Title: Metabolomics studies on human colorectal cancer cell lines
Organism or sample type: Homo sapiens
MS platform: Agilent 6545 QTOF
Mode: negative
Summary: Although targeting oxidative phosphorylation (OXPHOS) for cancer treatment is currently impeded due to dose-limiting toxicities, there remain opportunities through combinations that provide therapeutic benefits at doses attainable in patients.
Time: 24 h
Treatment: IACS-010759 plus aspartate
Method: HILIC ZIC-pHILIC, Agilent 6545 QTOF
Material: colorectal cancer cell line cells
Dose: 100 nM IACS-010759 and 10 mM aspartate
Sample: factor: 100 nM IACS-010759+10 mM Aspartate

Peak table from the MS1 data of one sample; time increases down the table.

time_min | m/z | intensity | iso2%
26.47 | 342.024 | 2.2e3 | -
26.49 | 640.860 | 3.4e3 | -
26.52 | 492.863 | 2.6e3 | -
26.53 | 466.892 | 6.6e3 | -
26.53 | 165.018 | 3.8e3 | -
26.56 | 566.844 | 2.0e3 | -
26.57 | 302.932 | 2.1e3 | -
26.58 | 667.828 | 2.9e3 | -
26.60 | 587.855 | 3.2e3 | -
26.60 | 390.911 | 3.0e3 | -
26.61 | 512.872 | 2.2e3 | -
26.62 | 570.841 | 3.8e3 | -
26.62 | 396.868 | 2.7e3 | -
26.65 | 121.029 | 3.3e3 | -
26.65 | 178.911 | 2.0e3 | -
26.66 | 253.018 | 6.8e3 | -
26.66 | 389.890 | 6.2e3 | -
26.66 | 258.940 | 4.3e3 | -
26.66 | 544.870 | 3.2e3 | -
26.67 | 436.109 | 5.5e3 | -
26.67 | 389.913 | 3.3e3 | -
26.67 | 344.062 | 3.2e3 | -
26.67 | 208.042 | 2.9e3 | -
26.67 | 343.055 | 2.2e3 | -
26.69 | 589.851 | 4.7e3 | -
26.69 | 164.051 | 4.2e3 | -
26.69 | 546.841 | 2.0e3 | -
26.70 | 232.942 | 6.3e3 | -
26.70 | 334.859 | 2.3e3 | -
26.70 | 188.997 | 2.2e3 | -
26.70 | 570.866 | 2.1e3 | -
26.71 | 648.817 | 3.2e3 | -
26.71 | 432.896 | 2.2e3 | -
26.72 | 326.031 | 2.7e3 | -
26.73 | 426.099 | 2.0e3 | -
26.74 | 242.978 | 2.1e3 | -
26.74 | 352.872 | 2.0e3 | -
26.75 | 411.111 | 5.4e3 | -
26.75 | 511.874 | 3.0e3 | -
26.75 | 302.930 | 2.6e3 | -
26.78 | 436.109 | 5.2e3 | -
26.79 | 238.146 | 2.2e3 | -
26.80 | 197.958 | 3.8e3 | -
26.80 | 197.975 | 2.3e3 | -
26.81 | 807.988 | 2.6e3 | -
26.81 | 195.922 | 2.4e3 | -
26.81 | 196.920 | 2.1e3 | -
26.86 | 197.962 | 3.0e3 | -
26.87 | 466.892 | 7.1e3 | -
26.87 | 156.945 | 2.0e3 | -
26.87 | 956.970 | 2.0e3 | -
26.89 | 390.913 | 2.5e3 | -
26.89 | 603.986 | 2.0e3 | -
26.90 | 410.900 | 3.7e3 | -
26.90 | 391.092 | 2.0e3 | -
26.91 | 352.867 | 2.1e3 | -
26.95 | 326.031 | 2.8e3 | -
26.96 | 409.898 | 6.1e3 | -
26.96 | 409.921 | 3.4e3 | -
26.97 | 251.030 | 3.1e3 | -
26.98 | 487.877 | 5.5e3 | -
26.99 | 249.995 | 3.3e3 | -
26.99 | 336.918 | 2.6e3 | -
27.02 | 198.968 | 7.5e3 | -
27.02 | 174.956 | 3.0e3 | -
27.04 | 302.927 | 2.1e3 | -
27.04 | 412.114 | 2.1e3 | -
27.06 | 409.901 | 7.8e3 | -
27.06 | 208.025 | 5.8e3 | -
27.07 | 434.098 | 5.3e3 | -
27.07 | 189.031 | 3.6e3 | -
27.07 | 545.844 | 2.2e3 | -
27.08 | 252.998 | 5.6e3 | -
27.08 | 325.538 | 2.0e3 | -
27.09 | 344.062 | 3.0e3 | -
27.10 | 417.094 | 8.6e3 | -
27.10 | 390.890 | 5.5e3 | -
27.10 | 546.843 | 2.1e3 | -
27.11 | 196.919 | 2.0e3 | -
27.13 | 426.578 | 2.2e3 | -
27.14 | 164.035 | 7.9e3 | -
27.14 | 451.077 | 2.7e3 | -
27.14 | 329.092 | 2.3e3 | -
27.15 | 437.088 | 2.7e3 | -
27.16 | 335.041 | 3.2e3 | -
27.17 | 391.092 | 2.3e3 | -
27.17 | 197.973 | 2.1e3 | -
27.18 | 563.855 | 9.2e3 | -
27.18 | 274.912 | 2.8e3 | -
27.19 | 544.870 | 2.8e3 | -
27.19 | 330.923 | 2.4e3 | -
27.20 | 174.971 | 2.1e3 | -
27.20 | 156.948 | 2.0e3 | -
27.23 | 411.111 | 8.2e3 | -
27.23 | 466.892 | 7.6e3 | -
27.23 | 344.062 | 3.1e3 | -
27.23 | 238.145 | 2.8e3 | -
27.24 | 268.009 | 2.5e3 | -
27.25 | 196.905 | 2.4e3 | -
27.26 | 468.867 | 4.0e3 | -
27.26 | 249.994 | 3.0e3 | -
27.27 | 641.831 | 3.4e3 | -
27.28 | 118.918 | 2.0e3 | -
27.29 | 467.867 | 4.3e3 | -
27.29 | 258.940 | 4.3e3 | -
27.29 | 189.034 | 3.1e3 | -
27.29 | 467.892 | 2.4e3 | -
27.29 | 293.896 | 2.2e3 | -
27.29 | 196.909 | 2.1e3 | -
27.29 | 468.889 | 2.0e3 | -
27.34 | 487.900 | 2.9e3 | -
27.34 | 326.031 | 2.6e3 | -
27.35 | 417.095 | 8.2e3 | -
27.36 | 198.954 | 9.7e3 | -
27.36 | 563.881 | 5.5e3 | -
27.36 | 488.876 | 3.0e3 | -
27.36 | 224.020 | 2.2e3 | -
27.38 | 642.830 | 2.7e3 | -
27.40 | 466.891 | 6.9e3 | -
27.40 | 196.905 | 2.4e3 | -
27.41 | 197.974 | 2.2e3 | -
27.42 | 426.100 | 2.6e3 | -
27.43 | 640.832 | 7.5e3 | -
27.43 | 352.869 | 2.0e3 | -
27.44 | 326.036 | 3.2e3 | -
27.45 | 198.954 | 9.6e3 | -
27.45 | 329.091 | 2.2e3 | -
27.46 | 196.910 | 2.5e3 | -
27.47 | 436.108 | 5.6e3 | -
27.47 | 413.099 | 3.1e3 | -
27.49 | 564.854 | 8.7e3 | -
27.49 | 96.990 | 2.9e3 | -
27.49 | 668.826 | 2.4e3 | -
27.49 | 603.985 | 2.1e3 | -
27.50 | 426.078 | 4.7e3 | -
27.50 | 303.541 | 2.0e3 | -
27.51 | 622.821 | 2.2e3 | -
27.54 | 544.844 | 5.8e3 | -
27.54 | 718.808 | 2.4e3 | -
27.54 | 306.096 | 2.4e3 | -
27.55 | 487.900 | 2.2e3 | -
27.58 | 347.103 | 3.5e3 | -
27.58 | 565.853 | 2.6e3 | -
27.58 | 326.051 | 2.0e3 | -
27.59 | 412.113 | 3.1e3 | -
27.59 | 390.910 | 2.3e3 | -
27.62 | 238.145 | 3.9e3 | -
27.63 | 344.040 | 5.9e3 | -
27.63 | 335.044 | 2.7e3 | -
27.64 | 274.892 | 5.6e3 | -
27.64 | 396.864 | 4.3e3 | -
27.64 | 344.062 | 3.5e3 | -
27.64 | 544.870 | 3.0e3 | -
27.64 | 396.887 | 2.5e3 | -
27.66 | 146.025 | 6.6e3 | -
27.66 | 196.907 | 2.5e3 | -
27.66 | 293.897 | 2.2e3 | -
27.67 | 195.923 | 2.2e3 | -
27.68 | 352.866 | 2.3e3 | -
27.68 | 343.056 | 2.0e3 | -
27.69 | 233.020 | 4.9e3 | -
27.69 | 391.093 | 2.7e3 | -
27.69 | 391.113 | 2.0e3 | -
27.71 | 190.031 | 5.2e3 | -
27.71 | 474.841 | 3.4e3 | -
27.71 | 544.868 | 2.6e3 | -
27.71 | 373.081 | 2.2e3 | -
27.71 | 362.055 | 2.1e3 | -
27.72 | 417.095 | 9.2e3 | -
27.73 | 334.543 | 3.5e3 | -
27.73 | 326.030 | 3.2e3 | -
27.73 | 174.971 | 3.0e3 | -
27.73 | 335.041 | 2.8e3 | -
27.76 | 189.047 | 2.6e3 | -
27.76 | 418.097 | 2.6e3 | -
27.76 | 147.029 | 2.2e3 | -
27.76 | 416.086 | 2.0e3 | -
27.77 | 238.127 | 7.8e3 | -
27.77 | 306.075 | 5.4e3 | -
27.77 | 413.099 | 3.3e3 | -
27.77 | 260.128 | 2.7e3 | -
27.77 | 242.103 | 2.2e3 | -
27.77 | 396.887 | 2.1e3 | -
27.78 | 337.899 | 2.7e3 | -
27.78 | 249.995 | 2.5e3 | -
27.80 | 414.875 | 3.2e3 | -
27.80 | 303.543 | 2.3e3 | -
27.81 | 336.918 | 4.4e3 | -
27.82 | 489.065 | 4.7e3 | -
27.82 | 146.040 | 3.7e3 | -
27.82 | 294.892 | 2.6e3 | -
27.82 | 188.109 | 2.2e3 | -
27.82 | 487.901 | 2.0e3 | -
27.85 | 240.160 | 3.1e3 | -
27.85 | 344.062 | 2.4e3 | -
27.85 | 335.901 | 2.4e3 | -
27.87 | 189.031 | 4.1e3 | -
27.87 | 156.959 | 2.9e3 | -
27.88 | 259.922 | 2.3e3 | -
27.89 | 198.971 | 6.8e3 | -
27.90 | 370.880 | 3.4e3 | -
27.91 | 294.895 | 2.9e3 | -
27.91 | 325.539 | 2.1e3 | -
27.93 | 326.035 | 3.2e3 | -
27.94 | 451.075 | 2.3e3 | -
27.94 | 312.904 | 2.1e3 | -
27.95 | 366.926 | 2.1e3 | -
27.96 | 188.092 | 4.2e3 | -
27.96 | 257.924 | 2.8e3 | -
27.98 | 306.097 | 3.2e3 | -
27.98 | 352.862 | 2.7e3 | -
28.00 | 249.994 | 2.2e3 | -
28.02 | 239.157 | 8.9e3 | -
28.03 | 233.039 | 2.6e3 | -
28.03 | 195.922 | 2.1e3 | -
28.04 | 288.948 | 4.8e3 | -
28.07 | 603.984 | 2.0e3 | -
28.12 | 274.885 | 3.3e3 | -
28.13 | 418.097 | 2.5e3 | -
28.14 | 138.936 | 2.3e3 | -
28.14 | 303.543 | 2.0e3 | -
28.16 | 326.038 | 2.2e3 | -
28.17 | 293.911 | 2.5e3 | -
28.19 | 408.923 | 2.3e3 | -
28.20 | 234.923 | 7.1e3 | -
28.22 | 352.857 | 3.5e3 | -
28.23 | 234.939 | 3.4e3 | -
28.24 | 326.030 | 2.4e3 | -
28.25 | 407.924 | 2.2e3 | -
28.26 | 370.889 | 2.6e3 | -
28.28 | 234.925 | 8.7e3 | -
28.29 | 78.978 | 2.5e3 | -
28.31 | 156.959 | 5.2e3 | -
28.32 | 326.033 | 3.0e3 | -
28.33 | 156.945 | 8.4e3 | -
28.35 | 413.099 | 2.4e3 | -
28.39 | 189.031 | 3.2e3 | -
28.40 | 138.935 | 2.5e3 | -
28.44 | 257.924 | 2.4e3 | -
28.44 | 169.098 | 2.3e3 | -
28.47 | 312.900 | 2.6e3 | -
28.52 | 240.142 | 2.1e3 | -
28.53 | 294.909 | 2.6e3 | -
28.55 | 240.160 | 3.0e3 | -
28.55 | 274.900 | 2.1e3 | -
28.57 | 155.962 | 6.6e3 | -
28.57 | 234.942 | 5.1e3 | -
28.58 | 174.971 | 9.2e3 | -
28.59 | 96.990 | 4.5e3 | -
28.59 | 603.985 | 2.0e3 | -
28.60 | 122.968 | 2.0e3 | -
28.64 | 137.951 | 2.2e3 | -
28.65 | 310.921 | 6.1e3 | -
28.67 | 166.070 | 2.1e3 | -
28.68 | 262.144 | 2.6e3 | -
28.69 | 313.951 | 2.0e3 | -
28.70 | 116.941 | 8.3e3 | -
28.70 | 93.034 | 8.2e3 | -
28.70 | 240.161 | 7.9e3 | -
28.70 | 441.125 | 7.4e3 | -
28.70 | 293.195 | 5.2e3 | -
28.70 | 99.926 | 4.6e3 | -
28.70 | 61.989 | 4.1e3 | -
28.70 | 139.999 | 2.6e3 | -
28.70 | 268.010 | 2.2e3 | -
28.70 | 163.987 | 2.0e3 | -
28.71 | 188.981 | 1.0e4 | -
28.71 | 350.859 | 8.9e3 | -
28.71 | 288.995 | 8.5e3 | -
28.71 | 223.188 | 8.3e3 | -
28.71 | 238.995 | 8.2e3 | -
28.71 | 467.138 | 8.2e3 | -
28.71 | 208.934 | 7.9e3 | -
28.71 | 267.179 | 7.7e3 | -
28.71 | 362.000 | 7.7e3 | -
28.71 | 286.911 | 7.5e3 | -
28.71 | 181.006 | 6.8e3 | -
28.71 | 131.006 | 6.5e3 | -
28.71 | 176.911 | 6.2e3 | -
28.71 | 188.997 | 5.5e3 | -
28.71 | 192.911 | 5.3e3 | -
28.71 | 208.952 | 4.9e3 | -
28.71 | 244.984 | 4.8e3 | -
28.71 | 178.994 | 4.7e3 | -
28.71 | 93.047 | 4.6e3 | -
28.71 | 486.903 | 4.4e3 | -
28.71 | 313.929 | 4.3e3 | -
28.71 | 350.880 | 4.2e3 | -
28.71 | 199.006 | 4.1e3 | -
28.71 | 92.996 | 4.1e3 | -
28.71 | 273.902 | 3.9e3 | -
28.71 | 138.986 | 3.8e3 | -
28.71 | 200.985 | 3.7e3 | -
28.71 | 128.996 | 3.6e3 | -
28.71 | 414.123 | 3.6e3 | -
28.71 | 156.996 | 3.6e3 | -
28.71 | 228.991 | 3.6e3 | -
28.71 | 210.931 | 3.2e3 | -
28.71 | 376.856 | 3.2e3 | -
28.71 | 222.983 | 3.1e3 | -
28.71 | 245.003 | 3.1e3 | -
28.71 | 322.976 | 3.0e3 | -
28.71 | 288.908 | 2.8e3 | -
28.71 | 177.895 | 2.6e3 | -
28.71 | 192.928 | 2.5e3 | -
28.71 | 270.888 | 2.3e3 | -
28.71 | 159.892 | 2.2e3 | -
28.71 | 61.998 | 2.2e3 | -
28.71 | 414.148 | 2.1e3 | -
28.71 | 225.149 | 2.1e3 | -
28.73 | 231.004 | 9.8e3 | -
28.73 | 196.904 | 8.5e3 | -
28.73 | 388.968 | 6.4e3 | -
28.73 | 294.981 | 5.3e3 | -
28.73 | 438.964 | 4.0e3 | -
28.73 | 172.008 | 3.9e3 | -
28.73 | 240.178 | 3.2e3 | -
28.73 | 426.082 | 2.5e3 | -
28.73 | 488.961 | 2.2e3 | -
28.73 | 121.029 | 2.0e3 | -
28.74 | 648.817 | 1.0e4 | 29
28.74 | 95.992 | 9.6e3 | -
28.74 | 280.982 | 9.4e3 | -
28.74 | 388.890 | 8.2e3 | -
28.74 | 77.970 | 7.7e3 | -
28.74 | 478.840 | 6.5e3 | -
28.74 | 466.867 | 6.1e3 | -
28.74 | 734.774 | 5.7e3 | -
28.74 | 684.819 | 5.1e3 | -
28.74 | 281.002 | 4.9e3 | -
28.74 | 569.838 | 4.5e3 | -
28.74 | 339.920 | 4.3e3 | -
28.74 | 400.863 | 4.2e3 | -
28.74 | 77.981 | 4.0e3 | -
28.74 | 630.799 | 3.9e3 | -
28.74 | 810.842 | 3.6e3 | -
28.74 | 454.831 | 2.6e3 | -
28.74 | 388.990 | 2.5e3 | -
28.74 | 418.871 | 2.4e3 | -
28.75 | 752.784 | 1.0e4 | 47
28.75 | 692.816 | 9.6e3 | 38
28.75 | 490.802 | 9.1e3 | 31
28.75 | 560.805 | 9.0e3 | 35
28.75 | 655.795 | 8.9e3 | -
28.75 | 681.792 | 8.7e3 | -
28.75 | 156.947 | 8.7e3 | -
28.75 | 413.822 | 8.5e3 | -
28.75 | 718.809 | 8.3e3 | 35
28.75 | 257.942 | 8.2e3 | -
28.75 | 726.796 | 7.9e3 | 44
28.75 | 614.838 | 7.8e3 | -
28.75 | 214.914 | 7.6e3 | -
28.75 | 856.755 | 7.6e3 | 46
28.75 | 770.793 | 7.2e3 | 39
28.75 | 606.853 | 7.2e3 | -
28.75 | 796.787 | 6.8e3 | 49
28.75 | 744.801 | 6.7e3 | 41
28.75 | 78.969 | 6.6e3 | -
28.75 | 551.821 | 6.5e3 | -
28.75 | 594.774 | 6.4e3 | -
28.75 | 543.847 | 6.1e3 | -
28.75 | 759.767 | 6.0e3 | -
28.75 | 380.925 | 5.9e3 | -
28.75 | 637.786 | 5.8e3 | -
28.75 | 432.883 | 5.7e3 | -
28.75 | 698.804 | 5.6e3 | -
28.75 | 587.851 | 5.5e3 | -
28.75 | 318.907 | 5.5e3 | -
28.75 | 855.757 | 5.3e3 | -
28.75 | 491.854 | 5.2e3 | -
28.75 | 960.728 | 5.2e3 | -
28.75 | 417.871 | 5.1e3 | -
28.75 | 640.858 | 5.1e3 | -
28.75 | 751.786 | 5.1e3 | -
28.75 | 199.954 | 5.0e3 | -
28.75 | 516.854 | 5.0e3 | -
28.75 | 874.764 | 4.8e3 | -
28.75 | 613.837 | 4.6e3 | -
28.75 | 830.763 | 4.5e3 | -
28.75 | 559.808 | 4.5e3 | -
28.75 | 691.819 | 4.4e3 | -
28.75 | 639.827 | 4.4e3 | -
28.75 | 647.820 | 4.4e3 | -
28.75 | 379.930 | 4.3e3 | -
28.75 | 838.746 | 4.1e3 | -
28.75 | 516.797 | 4.0e3 | -
28.75 | 509.871 | 3.9e3 | -
28.75 | 604.838 | 3.9e3 | -
28.75 | 717.810 | 3.8e3 | -
28.75 | 276.931 | 3.8e3 | -
28.75 | 795.789 | 3.8e3 | -
28.75 | 620.824 | 3.7e3 | -
28.75 | 873.767 | 3.7e3 | -
28.75 | 934.730 | 3.5e3 | -
28.75 | 848.770 | 3.4e3 | -
28.75 | 214.931 | 3.4e3 | -
28.75 | 438.878 | 3.4e3 | -
28.75 | 959.729 | 3.1e3 | -
28.75 | 829.767 | 2.8e3 | -
28.75 | 276.880 | 2.6e3 | -
